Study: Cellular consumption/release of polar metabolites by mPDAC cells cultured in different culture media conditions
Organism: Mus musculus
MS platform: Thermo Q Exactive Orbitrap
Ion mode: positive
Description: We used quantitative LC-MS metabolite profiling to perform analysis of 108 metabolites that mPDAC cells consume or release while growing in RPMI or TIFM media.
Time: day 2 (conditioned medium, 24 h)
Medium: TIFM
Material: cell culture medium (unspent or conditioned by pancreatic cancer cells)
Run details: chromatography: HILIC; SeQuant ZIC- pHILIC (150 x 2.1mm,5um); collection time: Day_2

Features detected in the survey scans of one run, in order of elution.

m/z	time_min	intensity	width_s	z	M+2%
212.087	9.25	1.2e5	35	-	-
226.108	9.25	1.1e5	6	-	-
336.327	9.25	8.9e4	8	-	-
347.213	9.25	8.3e4	7	-	-
90.074	9.25	7.8e4	7	-	-
259.191	9.25	7.8e4	7	-	-
199.170	9.25	5.9e4	7	-	-
207.107	9.25	4.7e4	6	-	-
244.080	9.27	4.2e5	7	-	-
82.053	9.27	2.5e5	4	-	-
193.134	9.27	1.9e5	43	-	-
209.073	9.27	1.7e5	8	-	-
146.981	9.27	1.3e5	5	-	-
348.171	9.27	1.1e5	5	-	-
234.078	9.29	6.2e5	11	-	-
156.095	9.29	3.7e5	5	-	-
144.983	9.29	2.4e5	9	-	-
125.074	9.29	2.3e5	7	-	-
331.154	9.29	2.1e5	6	-	-
285.169	9.29	2.0e5	7	-	-
358.198	9.29	1.9e5	5	-	-
120.078	9.29	1.8e5	5	-	-
201.137	9.29	9.1e4	5	-	-
156.086	9.31	6.9e5	5	-	-
332.148	9.31	6.4e5	8	-	-
99.056	9.31	2.7e5	30	-	-
86.060	9.31	2.5e5	9	-	-
198.044	9.31	1.6e5	7	-	-
163.094	9.35	7.7e5	6	-	-
71.510	9.55	8.9e5	12	-	-
74.235	9.59	8.7e5	17	-	-
71.804	9.61	8.5e5	20	-	-
98.826	9.67	8.5e5	8	-	-
74.097	9.69	8.8e5	11	-	-
260.805	9.79	4.1e5	5	-	-
103.912	9.80	3.9e5	11	-	-
119.260	9.82	8.3e5	7	-	-
151.110	9.82	6.0e5	9	-	-
144.157	9.82	5.1e5	12	-	-
102.889	9.82	4.2e5	14	-	-
